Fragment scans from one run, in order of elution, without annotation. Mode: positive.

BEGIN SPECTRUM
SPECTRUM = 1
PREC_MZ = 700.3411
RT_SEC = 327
# peak_mz,I(rel)
229.154,1.000
440.251,0.351
534.219,0.210
212.103,0.210
314.134,0.173
243.098,0.154
230.158,0.112
441.252,0.077
647.300,0.069
535.219,0.068
627.277,0.060
480.207,0.059
498.214,0.058
474.745,0.056
183.149,0.049
343.196,0.048
167.082,0.048
516.209,0.046
309.148,0.044
211.144,0.044
344.184,0.039
215.102,0.037
END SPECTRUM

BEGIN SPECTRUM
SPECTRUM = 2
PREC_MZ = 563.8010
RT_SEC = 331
# peak_mz,I(rel)
230.113,1.000
261.160,0.332
289.154,0.269
337.223,0.205
162.090,0.193
245.129,0.184
183.148,0.172
399.200,0.164
365.219,0.160
213.085,0.147
229.153,0.134
217.132,0.134
231.116,0.117
252.133,0.115
155.081,0.113
344.179,0.105
199.108,0.096
386.209,0.082
227.100,0.070
199.144,0.070
290.158,0.064
366.219,0.063
END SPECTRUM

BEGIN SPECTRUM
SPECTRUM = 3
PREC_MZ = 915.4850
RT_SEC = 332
# peak_mz,I(rel)
383.228,1.000
245.113,0.552
627.349,0.399
915.497,0.271
274.092,0.239
384.231,0.198
583.324,0.189
289.154,0.170
204.087,0.168
628.354,0.150
533.274,0.148
229.155,0.125
344.180,0.100
386.206,0.091
827.429,0.088
292.103,0.083
399.204,0.075
246.117,0.074
186.075,0.071
495.178,0.068
584.326,0.063
687.346,0.056
END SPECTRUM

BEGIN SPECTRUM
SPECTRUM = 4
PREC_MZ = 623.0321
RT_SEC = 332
# peak_mz,I(rel)
623.032,1.000
540.006,0.965
477.990,0.372
558.016,0.331
475.993,0.232
393.970,0.202
455.987,0.179
413.977,0.131
415.973,0.130
230.113,0.107
331.953,0.104
541.009,0.090
351.960,0.089
457.979,0.063
183.149,0.061
211.179,0.049
289.943,0.048
559.020,0.047
287.948,0.041
125.991,0.041
373.963,0.040
291.936,0.040
END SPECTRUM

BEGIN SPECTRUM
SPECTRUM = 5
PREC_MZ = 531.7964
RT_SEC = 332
# peak_mz,I(rel)
215.139,1.000
229.154,0.297
183.112,0.194
272.159,0.138
275.175,0.123
216.141,0.114
169.134,0.113
308.197,0.105
409.244,0.097
183.149,0.076
391.234,0.073
130.064,0.072
286.157,0.066
211.144,0.058
308.161,0.047
197.130,0.046
155.081,0.044
426.272,0.041
294.177,0.041
316.184,0.041
230.157,0.040
244.129,0.039
END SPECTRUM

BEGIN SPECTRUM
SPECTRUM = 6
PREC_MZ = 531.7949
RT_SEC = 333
# peak_mz,I(rel)
215.139,1.000
229.155,0.236
183.113,0.178
409.245,0.113
216.142,0.089
308.196,0.085
169.135,0.071
275.175,0.070
183.150,0.067
272.160,0.066
312.190,0.057
391.234,0.055
197.128,0.052
230.113,0.049
316.186,0.047
195.114,0.041
211.144,0.039
426.272,0.037
217.138,0.037
212.103,0.036
167.119,0.034
440.250,0.033
END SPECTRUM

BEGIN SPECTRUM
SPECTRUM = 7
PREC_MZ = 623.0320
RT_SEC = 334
# peak_mz,I(rel)
623.032,1.000
540.006,0.918
477.989,0.357
558.017,0.305
393.970,0.207
475.993,0.206
455.988,0.197
415.972,0.134
413.975,0.118
541.006,0.096
331.954,0.093
230.115,0.073
351.958,0.069
457.983,0.066
289.944,0.053
183.150,0.043
353.956,0.039
329.960,0.039
291.938,0.038
229.156,0.037
END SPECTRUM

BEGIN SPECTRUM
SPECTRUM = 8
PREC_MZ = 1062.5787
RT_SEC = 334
# peak_mz,I(rel)
852.482,1.000
638.349,0.933
853.486,0.417
537.305,0.409
639.354,0.324
848.451,0.305
215.139,0.304
409.244,0.245
620.339,0.228
245.113,0.228
308.196,0.196
519.291,0.158
849.455,0.154
391.235,0.144
834.474,0.128
619.351,0.120
854.490,0.114
545.298,0.111
331.160,0.102
610.356,0.093
583.322,0.093
230.113,0.091
END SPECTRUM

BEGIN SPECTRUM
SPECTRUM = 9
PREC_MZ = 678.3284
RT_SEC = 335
# peak_mz,I(rel)
229.154,1.000
534.219,0.270
199.071,0.233
440.249,0.216
212.103,0.175
647.306,0.132
230.158,0.096
270.109,0.095
167.082,0.081
516.212,0.074
535.225,0.072
441.253,0.063
185.092,0.060
242.113,0.059
244.128,0.050
619.310,0.049
309.145,0.048
314.151,0.048
629.290,0.042
648.307,0.039
454.192,0.039
436.181,0.036
END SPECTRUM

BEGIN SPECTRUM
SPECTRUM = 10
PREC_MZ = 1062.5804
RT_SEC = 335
# peak_mz,I(rel)
638.351,1.000
852.481,0.896
639.357,0.323
245.114,0.312
853.485,0.310
409.243,0.301
537.300,0.295
848.456,0.253
344.180,0.249
308.196,0.209
620.343,0.179
519.292,0.161
229.156,0.157
619.346,0.155
230.115,0.151
316.187,0.142
244.131,0.138
331.158,0.135
215.140,0.129
280.200,0.112
849.454,0.109
834.471,0.106
END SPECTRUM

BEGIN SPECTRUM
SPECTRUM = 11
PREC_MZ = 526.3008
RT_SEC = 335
# peak_mz,I(rel)
229.155,1.000
267.135,0.185
245.116,0.152
215.139,0.105
230.158,0.103
342.181,0.086
183.147,0.078
455.263,0.076
227.155,0.060
312.168,0.054
522.304,0.053
427.274,0.050
413.221,0.049
366.197,0.048
217.134,0.045
244.128,0.044
197.128,0.043
395.234,0.040
338.206,0.040
268.137,0.038
284.175,0.037
155.081,0.035
END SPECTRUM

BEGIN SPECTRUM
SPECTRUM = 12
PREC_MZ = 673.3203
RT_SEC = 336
# peak_mz,I(rel)
244.129,1.000
267.134,0.265
147.077,0.186
245.132,0.125
227.102,0.078
229.154,0.072
268.137,0.043
341.181,0.041
211.144,0.036
670.405,0.035
226.119,0.030
183.150,0.029
199.111,0.023
148.080,0.023
199.143,0.023
233.126,0.022
END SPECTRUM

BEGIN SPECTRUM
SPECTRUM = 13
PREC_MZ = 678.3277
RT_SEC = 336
# peak_mz,I(rel)
229.154,1.000
534.218,0.225
440.250,0.214
199.071,0.211
212.102,0.187
244.129,0.104
647.302,0.097
270.110,0.086
230.159,0.079
516.208,0.076
167.082,0.073
245.130,0.073
230.113,0.072
535.226,0.061
314.147,0.058
341.183,0.055
419.191,0.053
157.098,0.049
242.114,0.046
185.090,0.045
648.304,0.044
183.149,0.042
END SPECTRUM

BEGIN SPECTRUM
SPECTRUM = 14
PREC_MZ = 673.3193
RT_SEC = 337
# peak_mz,I(rel)
244.129,1.000
267.134,0.250
147.076,0.158
245.130,0.139
227.102,0.074
229.156,0.040
268.136,0.039
233.128,0.029
226.120,0.027
183.149,0.023
430.193,0.022
END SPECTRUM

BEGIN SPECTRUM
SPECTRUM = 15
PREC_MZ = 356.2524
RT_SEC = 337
# peak_mz,I(rel)
154.159,1.000
243.171,0.971
211.180,0.342
197.162,0.323
197.127,0.221
155.162,0.206
244.170,0.136
199.085,0.128
98.098,0.123
291.154,0.109
266.078,0.102
112.111,0.098
319.143,0.084
212.181,0.074
227.087,0.065
198.166,0.062
338.127,0.061
247.113,0.056
102.088,0.054
245.185,0.052
292.147,0.052
198.077,0.051
END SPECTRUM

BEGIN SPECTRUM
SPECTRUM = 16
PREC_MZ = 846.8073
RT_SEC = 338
# peak_mz,I(rel)
245.112,1.000
583.322,0.311
679.378,0.207
229.156,0.142
246.116,0.130
453.244,0.128
584.328,0.117
638.349,0.117
827.429,0.104
230.112,0.096
455.265,0.093
342.179,0.087
566.288,0.081
344.185,0.076
680.377,0.072
428.214,0.063
340.168,0.062
843.428,0.059
274.138,0.058
226.115,0.057
682.383,0.057
227.138,0.052
END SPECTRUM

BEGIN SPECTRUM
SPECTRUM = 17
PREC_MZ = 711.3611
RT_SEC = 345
# peak_mz,I(rel)
428.213,1.000
331.160,0.248
429.215,0.219
323.171,0.196
673.334,0.183
698.386,0.145
599.316,0.125
226.119,0.100
278.151,0.097
674.337,0.094
526.265,0.086
617.329,0.081
391.232,0.076
195.112,0.075
296.161,0.073
212.140,0.072
217.081,0.062
244.129,0.061
699.390,0.057
419.230,0.056
229.156,0.054
120.079,0.053
END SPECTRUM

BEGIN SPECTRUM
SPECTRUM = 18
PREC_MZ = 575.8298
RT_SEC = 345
# peak_mz,I(rel)
344.183,1.000
342.180,0.792
197.164,0.763
227.104,0.684
199.107,0.493
455.268,0.490
225.159,0.474
229.155,0.469
195.113,0.332
229.118,0.332
427.267,0.275
245.127,0.238
345.181,0.231
183.148,0.229
217.132,0.198
181.058,0.197
247.131,0.179
266.150,0.174
326.172,0.166
472.287,0.165
555.331,0.164
98.098,0.156
END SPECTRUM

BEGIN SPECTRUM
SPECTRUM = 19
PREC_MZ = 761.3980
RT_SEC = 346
# peak_mz,I(rel)
527.281,1.000
205.118,0.387
323.170,0.320
528.288,0.310
229.156,0.255
698.386,0.231
673.335,0.207
599.320,0.203
344.183,0.201
278.149,0.186
526.274,0.174
716.397,0.158
617.325,0.145
674.342,0.142
244.129,0.138
245.117,0.128
211.146,0.125
410.206,0.118
430.230,0.117
226.117,0.113
212.140,0.107
391.233,0.106
END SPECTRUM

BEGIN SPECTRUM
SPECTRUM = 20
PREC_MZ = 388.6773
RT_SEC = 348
# peak_mz,I(rel)
203.103,1.000
197.128,0.862
136.076,0.792
225.123,0.584
340.150,0.584
184.076,0.199
229.098,0.178
185.092,0.132
204.105,0.100
198.134,0.098
159.078,0.097
341.151,0.095
130.064,0.086
187.071,0.083
183.092,0.078
230.101,0.073
141.067,0.070
137.078,0.059
383.194,0.056
312.153,0.054
213.121,0.045
227.179,0.045
END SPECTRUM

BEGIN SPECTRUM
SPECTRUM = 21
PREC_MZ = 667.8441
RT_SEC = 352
# peak_mz,I(rel)
341.182,1.000
244.129,0.617
342.185,0.134
245.127,0.116
147.078,0.109
278.148,0.106
599.319,0.103
665.323,0.096
391.233,0.080
526.273,0.070
600.322,0.060
296.161,0.059
120.080,0.058
229.155,0.057
617.331,0.054
419.230,0.054
488.252,0.053
395.227,0.053
268.169,0.052
195.112,0.051
666.323,0.048
377.218,0.047
END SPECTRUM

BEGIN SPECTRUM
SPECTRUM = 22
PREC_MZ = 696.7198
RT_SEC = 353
# peak_mz,I(rel)
245.113,1.000
583.325,0.328
246.116,0.160
584.323,0.148
201.126,0.145
455.268,0.143
229.152,0.125
638.351,0.123
342.181,0.113
472.289,0.065
427.270,0.063
217.119,0.061
620.333,0.053
308.195,0.053
486.267,0.050
537.300,0.048
267.132,0.046
456.268,0.046
211.143,0.046
555.326,0.043
230.114,0.041
197.125,0.037
END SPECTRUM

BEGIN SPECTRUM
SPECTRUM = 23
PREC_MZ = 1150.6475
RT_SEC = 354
# peak_mz,I(rel)
583.322,1.000
926.497,0.757
927.498,0.441
807.477,0.374
584.327,0.323
1150.654,0.300
455.265,0.262
808.480,0.242
344.181,0.192
342.184,0.133
928.503,0.120
472.238,0.120
585.326,0.098
454.229,0.096
229.154,0.094
225.160,0.089
679.418,0.083
555.327,0.080
245.113,0.060
809.483,0.052
456.276,0.047
566.344,0.046
END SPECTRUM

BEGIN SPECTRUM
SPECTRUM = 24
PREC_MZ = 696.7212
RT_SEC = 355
# peak_mz,I(rel)
245.112,1.000
583.324,0.293
246.117,0.202
342.182,0.170
455.263,0.139
201.122,0.131
229.154,0.130
584.329,0.105
638.355,0.098
217.119,0.098
244.130,0.088
358.209,0.085
230.114,0.083
229.120,0.075
555.330,0.067
481.272,0.063
227.105,0.053
472.291,0.051
639.358,0.048
267.133,0.048
456.264,0.048
585.329,0.047
END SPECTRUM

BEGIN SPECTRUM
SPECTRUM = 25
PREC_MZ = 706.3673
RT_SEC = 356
# peak_mz,I(rel)
230.113,1.000
411.223,0.359
365.218,0.261
383.229,0.248
337.223,0.201
594.324,0.155
609.341,0.132
231.116,0.115
574.285,0.099
412.226,0.097
312.155,0.089
213.088,0.070
610.344,0.065
183.150,0.065
595.330,0.060
399.204,0.051
384.231,0.049
252.133,0.047
366.222,0.044
581.343,0.042
338.224,0.041
245.125,0.040
END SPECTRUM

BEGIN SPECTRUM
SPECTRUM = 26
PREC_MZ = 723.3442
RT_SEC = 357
# peak_mz,I(rel)
229.155,1.000
440.250,0.403
212.103,0.298
534.220,0.190
289.104,0.166
360.141,0.153
230.157,0.115
441.253,0.108
439.291,0.089
720.360,0.086
647.303,0.083
343.199,0.080
309.145,0.074
146.082,0.070
535.222,0.067
516.204,0.065
167.082,0.057
244.126,0.053
183.147,0.047
423.224,0.045
648.308,0.044
308.194,0.043
END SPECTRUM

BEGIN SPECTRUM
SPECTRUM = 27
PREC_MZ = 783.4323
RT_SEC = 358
# peak_mz,I(rel)
344.180,1.000
583.321,0.282
227.103,0.271
345.184,0.228
229.154,0.180
468.207,0.142
588.300,0.128
584.326,0.125
296.159,0.115
296.193,0.115
638.358,0.102
342.176,0.101
244.130,0.100
639.355,0.096
199.108,0.096
455.267,0.094
229.118,0.088
242.150,0.072
245.116,0.068
197.130,0.064
308.192,0.063
472.294,0.061
END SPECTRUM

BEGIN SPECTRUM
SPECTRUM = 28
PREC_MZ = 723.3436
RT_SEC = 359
# peak_mz,I(rel)
229.154,1.000
440.249,0.338
212.102,0.267
289.103,0.203
360.141,0.200
534.219,0.187
230.157,0.135
441.251,0.096
146.080,0.085
720.359,0.084
343.195,0.071
211.146,0.071
535.226,0.070
244.127,0.066
261.112,0.062
245.117,0.060
167.082,0.051
647.306,0.051
361.144,0.049
183.148,0.048
309.148,0.044
314.148,0.044
END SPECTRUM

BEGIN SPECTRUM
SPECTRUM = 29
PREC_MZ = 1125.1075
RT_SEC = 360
# peak_mz,I(rel)
245.113,1.000
827.425,0.542
583.323,0.366
594.325,0.335
828.432,0.223
584.325,0.163
373.171,0.127
365.219,0.119
926.501,0.103
246.115,0.095
595.332,0.081
440.251,0.078
829.431,0.072
838.444,0.071
769.344,0.065
344.184,0.056
609.332,0.055
1032.622,0.054
682.397,0.047
342.181,0.046
487.260,0.046
356.146,0.045
END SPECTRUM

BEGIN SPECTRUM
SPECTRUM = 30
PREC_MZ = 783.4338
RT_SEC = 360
# peak_mz,I(rel)
344.181,1.000
588.306,0.227
227.101,0.205
583.326,0.201
296.159,0.182
245.112,0.168
229.152,0.160
244.131,0.151
345.186,0.124
230.113,0.112
215.138,0.102
217.131,0.087
468.211,0.081
342.182,0.081
584.327,0.076
229.117,0.075
471.220,0.070
242.151,0.065
296.197,0.059
440.217,0.059
355.122,0.059
326.210,0.057
END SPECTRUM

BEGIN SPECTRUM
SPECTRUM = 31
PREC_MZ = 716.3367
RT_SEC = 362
# peak_mz,I(rel)
229.155,1.000
346.125,0.172
230.157,0.158
440.249,0.143
212.103,0.128
266.149,0.100
534.222,0.091
275.087,0.089
183.149,0.081
230.115,0.080
213.125,0.071
432.259,0.067
245.113,0.066
379.239,0.065
460.260,0.053
489.276,0.053
359.174,0.049
199.108,0.049
459.255,0.048
244.131,0.047
439.295,0.047
136.076,0.043
END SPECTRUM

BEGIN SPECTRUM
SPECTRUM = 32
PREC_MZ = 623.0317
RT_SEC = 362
# peak_mz,I(rel)
623.032,1.000
540.007,0.996
477.991,0.395
558.017,0.287
475.994,0.240
393.971,0.237
455.987,0.215
415.973,0.146
413.976,0.133
331.954,0.128
541.008,0.119
351.960,0.081
457.983,0.069
289.944,0.062
290.928,0.054
333.951,0.046
478.989,0.046
229.157,0.043
269.937,0.042
559.022,0.042
395.966,0.040
287.949,0.038
END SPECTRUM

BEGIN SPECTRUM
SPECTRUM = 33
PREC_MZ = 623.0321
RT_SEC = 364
# peak_mz,I(rel)
540.006,1.000
623.031,0.970
477.989,0.380
558.016,0.297
393.971,0.191
475.992,0.178
413.978,0.167
455.988,0.166
415.973,0.121
541.006,0.113
331.954,0.104
351.960,0.079
289.946,0.064
457.984,0.061
353.957,0.057
559.018,0.052
395.965,0.047
333.951,0.047
290.927,0.041
329.959,0.040
373.966,0.035
287.947,0.034
END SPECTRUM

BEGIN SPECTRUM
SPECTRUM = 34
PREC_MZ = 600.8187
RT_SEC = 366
# peak_mz,I(rel)
383.229,1.000
229.154,0.935
411.224,0.322
286.175,0.311
247.119,0.277
211.143,0.277
245.131,0.245
275.115,0.234
384.234,0.232
217.134,0.224
312.155,0.188
183.148,0.138
155.083,0.127
136.076,0.123
326.206,0.123
230.160,0.118
360.189,0.117
399.198,0.110
263.139,0.108
294.144,0.103
185.164,0.079
233.129,0.079
END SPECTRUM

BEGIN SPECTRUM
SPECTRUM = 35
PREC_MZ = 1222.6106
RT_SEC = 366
# peak_mz,I(rel)
1222.604,1.000
440.248,0.157
245.113,0.104
383.228,0.084
628.353,0.080
827.439,0.062
344.188,0.054
685.387,0.046
360.192,0.045
384.225,0.043
769.339,0.042
583.332,0.041
229.162,0.039
584.329,0.037
627.357,0.036
215.139,0.033
339.192,0.033
828.438,0.032
926.485,0.030
326.203,0.029
244.129,0.028
227.107,0.026
END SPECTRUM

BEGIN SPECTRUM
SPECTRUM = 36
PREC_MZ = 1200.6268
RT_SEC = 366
# peak_mz,I(rel)
383.228,1.000
627.349,0.617
384.229,0.210
628.352,0.192
574.286,0.172
411.223,0.171
790.415,0.093
229.155,0.087
399.203,0.059
791.417,0.056
575.290,0.056
818.406,0.053
629.351,0.047
1200.631,0.038
245.125,0.036
671.352,0.034
385.232,0.034
380.198,0.032
286.173,0.030
412.227,0.028
326.206,0.027
217.134,0.027
END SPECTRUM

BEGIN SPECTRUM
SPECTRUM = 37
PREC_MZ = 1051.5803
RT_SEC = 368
# peak_mz,I(rel)
583.322,1.000
827.428,0.849
828.430,0.379
245.113,0.367
584.326,0.326
455.264,0.311
807.475,0.175
342.181,0.157
1051.581,0.156
225.160,0.130
373.171,0.097
808.478,0.094
829.432,0.088
555.325,0.077
456.267,0.076
355.161,0.071
679.416,0.066
322.208,0.064
585.325,0.059
486.263,0.051
197.164,0.047
343.189,0.047
END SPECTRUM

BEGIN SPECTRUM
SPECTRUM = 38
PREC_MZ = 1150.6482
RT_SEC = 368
# peak_mz,I(rel)
583.324,1.000
926.498,0.739
927.500,0.390
584.327,0.337
807.477,0.318
455.265,0.310
1150.654,0.237
808.481,0.178
342.181,0.134
472.240,0.132
344.182,0.127
225.161,0.112
928.503,0.092
456.271,0.081
679.414,0.075
585.324,0.073
322.212,0.061
473.242,0.052
809.477,0.043
909.468,0.042
555.329,0.038
427.268,0.036
END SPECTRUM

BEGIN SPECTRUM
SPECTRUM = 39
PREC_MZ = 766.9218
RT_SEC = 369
# peak_mz,I(rel)
344.181,1.000
508.276,0.913
409.208,0.710
583.323,0.675
607.344,0.328
381.213,0.319
227.102,0.297
584.324,0.252
480.280,0.251
509.280,0.239
345.183,0.210
310.139,0.189
455.264,0.180
410.213,0.159
169.134,0.152
608.347,0.133
342.182,0.109
229.154,0.103
197.128,0.078
472.293,0.076
682.392,0.071
382.214,0.070
END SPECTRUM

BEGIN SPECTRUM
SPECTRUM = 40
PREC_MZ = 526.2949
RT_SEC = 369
# peak_mz,I(rel)
245.114,1.000
342.180,0.372
197.165,0.278
455.266,0.215
225.159,0.175
427.269,0.129
120.081,0.115
246.116,0.113
472.290,0.088
456.268,0.079
195.113,0.072
209.090,0.065
358.212,0.064
343.186,0.063
217.132,0.063
198.168,0.047
486.274,0.046
98.097,0.046
314.188,0.041
524.257,0.039
523.250,0.039
101.071,0.033
END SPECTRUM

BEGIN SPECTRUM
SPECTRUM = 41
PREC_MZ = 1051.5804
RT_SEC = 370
# peak_mz,I(rel)
583.324,1.000
827.431,0.950
245.112,0.526
455.263,0.397
828.432,0.374
584.325,0.294
807.474,0.193
342.182,0.168
1051.577,0.161
225.160,0.138
829.439,0.123
808.481,0.122
555.326,0.094
585.328,0.089
356.154,0.087
355.161,0.082
472.289,0.079
456.269,0.079
373.173,0.066
229.155,0.056
344.182,0.055
810.417,0.055
END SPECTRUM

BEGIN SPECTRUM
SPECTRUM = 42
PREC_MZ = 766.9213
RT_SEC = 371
# peak_mz,I(rel)
344.181,1.000
508.276,0.898
409.206,0.766
583.323,0.752
381.211,0.374
584.324,0.341
227.103,0.298
607.343,0.262
509.281,0.259
410.210,0.229
310.138,0.218
345.186,0.211
480.282,0.206
455.264,0.193
169.133,0.187
342.182,0.150
199.105,0.124
481.285,0.102
382.219,0.100
229.155,0.099
608.347,0.096
682.389,0.094
END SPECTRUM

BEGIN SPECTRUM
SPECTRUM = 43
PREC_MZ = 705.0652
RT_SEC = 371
# peak_mz,I(rel)
245.113,1.000
583.322,0.296
244.130,0.230
226.154,0.201
455.266,0.182
584.323,0.170
254.151,0.165
638.351,0.121
229.154,0.120
342.181,0.117
246.117,0.111
411.188,0.102
197.129,0.087
555.320,0.072
391.233,0.065
230.116,0.064
343.188,0.063
409.244,0.060
427.272,0.060
209.092,0.058
472.291,0.056
227.159,0.055
END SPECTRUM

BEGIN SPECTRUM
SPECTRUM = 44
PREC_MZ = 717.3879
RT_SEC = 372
# peak_mz,I(rel)
245.113,1.000
583.321,0.507
409.208,0.456
508.276,0.442
381.213,0.221
584.325,0.161
455.265,0.159
607.344,0.142
246.117,0.123
509.281,0.122
310.140,0.117
480.280,0.114
169.133,0.110
342.180,0.096
229.155,0.080
410.210,0.073
197.128,0.057
682.395,0.056
608.346,0.053
555.331,0.050
296.195,0.049
472.287,0.046
END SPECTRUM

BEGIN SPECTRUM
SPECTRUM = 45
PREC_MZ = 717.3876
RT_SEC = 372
# peak_mz,I(rel)
245.113,1.000
409.208,0.498
508.277,0.438
583.324,0.408
381.213,0.222
584.325,0.155
509.278,0.135
455.265,0.134
310.138,0.125
607.345,0.125
246.116,0.121
169.133,0.112
480.280,0.107
342.182,0.106
410.209,0.096
682.393,0.063
472.291,0.056
555.331,0.053
268.203,0.051
229.155,0.049
296.195,0.047
456.266,0.044
END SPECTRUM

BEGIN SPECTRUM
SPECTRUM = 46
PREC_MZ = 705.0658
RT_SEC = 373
# peak_mz,I(rel)
245.113,1.000
244.131,0.395
226.155,0.304
229.155,0.224
411.189,0.189
583.319,0.173
342.179,0.172
455.266,0.150
254.150,0.143
584.328,0.124
340.150,0.124
440.248,0.115
197.127,0.113
593.368,0.102
227.156,0.101
638.347,0.086
246.118,0.068
296.198,0.067
574.249,0.066
355.161,0.063
308.199,0.060
427.268,0.060
END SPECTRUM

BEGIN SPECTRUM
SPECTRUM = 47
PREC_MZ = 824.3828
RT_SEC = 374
# peak_mz,I(rel)
229.154,1.000
440.252,0.552
491.176,0.471
534.217,0.294
562.213,0.277
213.086,0.215
212.102,0.212
647.303,0.200
230.158,0.169
284.124,0.150
492.176,0.136
473.166,0.131
441.255,0.129
376.150,0.128
487.182,0.116
558.221,0.104
217.083,0.098
563.221,0.098
344.181,0.094
275.101,0.091
245.115,0.090
445.172,0.085
END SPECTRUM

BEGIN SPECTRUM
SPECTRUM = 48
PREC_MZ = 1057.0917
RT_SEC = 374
# peak_mz,I(rel)
245.113,1.000
827.433,0.298
583.320,0.297
828.430,0.208
584.331,0.130
246.119,0.120
373.169,0.104
455.266,0.087
638.344,0.063
891.483,0.053
486.260,0.052
829.434,0.052
355.160,0.040
254.151,0.040
356.147,0.037
326.214,0.037
1032.610,0.036
440.245,0.036
428.222,0.033
893.461,0.032
344.178,0.032
229.157,0.032
END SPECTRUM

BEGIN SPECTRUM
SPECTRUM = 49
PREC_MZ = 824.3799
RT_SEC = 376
# peak_mz,I(rel)
229.155,1.000
491.178,0.592
440.251,0.584
562.215,0.355
473.165,0.224
647.306,0.224
212.103,0.215
534.223,0.198
230.158,0.148
376.150,0.138
492.181,0.130
288.120,0.120
441.254,0.112
275.104,0.097
217.083,0.090
563.218,0.089
344.186,0.079
343.198,0.079
516.209,0.076
358.140,0.075
535.225,0.071
314.147,0.058
END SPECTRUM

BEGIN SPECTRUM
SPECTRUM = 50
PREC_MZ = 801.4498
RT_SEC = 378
# peak_mz,I(rel)
360.191,1.000
361.196,0.223
263.138,0.215
344.182,0.085
638.345,0.081
799.508,0.079
229.154,0.078
133.087,0.063
244.129,0.062
245.114,0.058
308.165,0.054
326.205,0.054
412.185,0.050
527.283,0.047
409.238,0.044
537.311,0.042
432.218,0.038
195.110,0.038
362.202,0.036
197.131,0.036
302.168,0.034
519.297,0.033
END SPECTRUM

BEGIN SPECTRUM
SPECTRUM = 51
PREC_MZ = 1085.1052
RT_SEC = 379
# peak_mz,I(rel)
344.181,1.000
926.494,0.338
583.325,0.229
345.184,0.163
927.490,0.140
638.351,0.135
1032.606,0.107
848.447,0.091
584.327,0.090
1033.613,0.088
245.114,0.082
376.186,0.075
472.248,0.070
227.100,0.068
619.343,0.066
537.307,0.065
849.456,0.064
639.347,0.045
409.249,0.045
714.343,0.044
928.521,0.041
601.260,0.039
END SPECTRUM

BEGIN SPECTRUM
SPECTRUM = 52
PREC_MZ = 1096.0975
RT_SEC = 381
# peak_mz,I(rel)
344.182,1.000
638.356,0.210
926.498,0.181
345.184,0.178
245.110,0.177
583.325,0.159
227.102,0.148
619.344,0.115
949.493,0.109
472.238,0.101
948.485,0.091
409.247,0.085
537.304,0.081
928.513,0.079
1032.618,0.077
827.418,0.071
848.450,0.071
927.486,0.070
594.331,0.066
247.133,0.063
584.331,0.058
625.355,0.058
END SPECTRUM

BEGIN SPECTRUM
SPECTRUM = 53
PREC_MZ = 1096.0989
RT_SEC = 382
# peak_mz,I(rel)
344.183,1.000
583.328,0.196
345.182,0.169
926.503,0.164
948.477,0.158
472.234,0.110
245.118,0.108
638.354,0.102
625.329,0.094
1032.602,0.087
848.441,0.083
949.474,0.083
584.328,0.076
229.158,0.075
308.193,0.058
827.433,0.057
639.353,0.056
753.394,0.055
927.487,0.053
512.247,0.052
871.456,0.050
538.306,0.049
END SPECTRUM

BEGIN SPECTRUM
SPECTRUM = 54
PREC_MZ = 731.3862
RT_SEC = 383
# peak_mz,I(rel)
245.112,1.000
229.155,0.810
583.319,0.352
440.248,0.296
437.204,0.279
536.268,0.277
212.102,0.218
584.326,0.176
534.221,0.137
344.182,0.128
376.135,0.123
244.127,0.118
230.161,0.114
409.206,0.113
246.117,0.106
508.270,0.106
217.134,0.100
438.200,0.096
410.214,0.092
338.130,0.092
406.194,0.089
682.384,0.088
END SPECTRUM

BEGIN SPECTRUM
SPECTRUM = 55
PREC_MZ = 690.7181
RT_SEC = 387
# peak_mz,I(rel)
245.113,1.000
229.154,0.760
227.066,0.349
583.321,0.315
212.103,0.200
455.264,0.189
440.253,0.186
342.180,0.170
230.158,0.157
298.105,0.149
638.352,0.129
133.086,0.119
472.292,0.115
584.326,0.110
246.117,0.108
406.191,0.095
308.160,0.093
177.113,0.091
183.112,0.089
534.217,0.088
409.245,0.079
555.326,0.067
END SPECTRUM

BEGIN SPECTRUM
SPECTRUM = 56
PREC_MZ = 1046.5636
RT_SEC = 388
# peak_mz,I(rel)
245.113,1.000
827.435,0.234
583.318,0.184
848.455,0.134
246.116,0.133
344.186,0.124
274.089,0.114
409.235,0.104
849.408,0.104
828.432,0.097
661.324,0.084
373.167,0.083
926.480,0.081
941.497,0.077
511.255,0.074
927.499,0.074
619.341,0.072
383.225,0.072
1032.613,0.070
584.330,0.069
638.358,0.067
551.243,0.065
END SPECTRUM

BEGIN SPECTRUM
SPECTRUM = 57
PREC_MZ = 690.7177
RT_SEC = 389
# peak_mz,I(rel)
245.114,1.000
229.155,0.955
227.067,0.414
298.105,0.312
583.321,0.295
440.253,0.276
534.217,0.234
177.110,0.196
230.157,0.187
342.180,0.152
230.114,0.130
133.086,0.113
212.103,0.109
221.135,0.109
584.332,0.106
537.300,0.104
183.149,0.104
638.338,0.100
246.114,0.094
191.130,0.094
308.162,0.094
120.079,0.093
END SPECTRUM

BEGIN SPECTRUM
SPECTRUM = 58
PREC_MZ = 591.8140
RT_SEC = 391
# peak_mz,I(rel)
230.114,1.000
345.180,0.301
182.116,0.212
183.147,0.193
133.085,0.160
177.111,0.158
589.292,0.144
365.217,0.142
229.150,0.113
399.203,0.108
154.120,0.100
346.186,0.099
213.086,0.098
217.136,0.091
337.218,0.088
317.183,0.080
245.123,0.079
366.162,0.070
323.175,0.068
344.186,0.062
211.145,0.062
590.303,0.060
END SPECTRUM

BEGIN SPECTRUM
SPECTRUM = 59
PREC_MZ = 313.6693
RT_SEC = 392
# peak_mz,I(rel)
273.135,1.000
206.055,0.344
116.072,0.192
301.130,0.152
274.138,0.122
178.059,0.071
183.145,0.055
217.075,0.045
188.043,0.042
202.108,0.038
211.140,0.028
213.102,0.026
231.087,0.025
205.073,0.022
302.131,0.022
166.118,0.021
END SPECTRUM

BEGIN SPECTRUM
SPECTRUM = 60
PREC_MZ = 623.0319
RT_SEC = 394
# peak_mz,I(rel)
623.030,1.000
540.005,0.875
477.989,0.347
558.015,0.290
273.134,0.243
475.991,0.242
393.970,0.211
455.986,0.156
413.978,0.151
415.973,0.136
301.129,0.134
183.150,0.123
541.008,0.115
331.954,0.090
351.960,0.082
211.144,0.078
289.944,0.064
395.970,0.055
457.980,0.054
353.954,0.053
333.948,0.047
373.965,0.045
END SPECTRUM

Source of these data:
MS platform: maXis
Preparation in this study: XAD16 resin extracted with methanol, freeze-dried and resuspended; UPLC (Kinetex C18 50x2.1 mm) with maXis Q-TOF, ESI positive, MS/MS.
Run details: medium: BHI with XAD16; extract: methanol-water (4:1); method: C18 reversed phase, maXis Q-TOF, ESI positive; run type: medium control
Project: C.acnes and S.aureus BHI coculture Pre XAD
